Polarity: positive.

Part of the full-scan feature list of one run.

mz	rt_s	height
494.090	342	2.2e1
739.150	342	2.4e1
431.169	343	1.8e1
515.218	343	1.5e1
772.151	344	6.9e1
128.957	345	4.5e1
214.148	346	2.3e1
112.019	347	2.0e1
497.180	348	3.1e1
667.162	348	2.0e1
271.181	348	3.9e1
581.114	348	2.9e1
982.732	349	6.3e1
1050.347	349	1.6e1
407.148	350	2.5e1
130.010	350	1.9e1
219.096	350	5.0e1
113.968	351	7.2e1
141.962	352	3.9e1
775.148	353	4.7e1
139.042	354	5.6e1
121.032	354	3.4e1
508.129	354	3.4e1
233.981	354	2.5e1
130.012	354	1.7e1
237.955	355	5.5e1
831.169	355	3.1e1
1309.839	355	2.4e1
1705.300	355	1.6e1
311.114	356	3.6e1
527.116	356	3.3e1
689.159	356	5.3e1
690.170	356	2.6e1
659.152	357	2.9e1
111.986	357	1.7e1
411.014	358	1.5e1
745.147	359	4.4e1
186.954	360	3.5e1
111.021	361	4.5e1
130.009	361	2.0e1
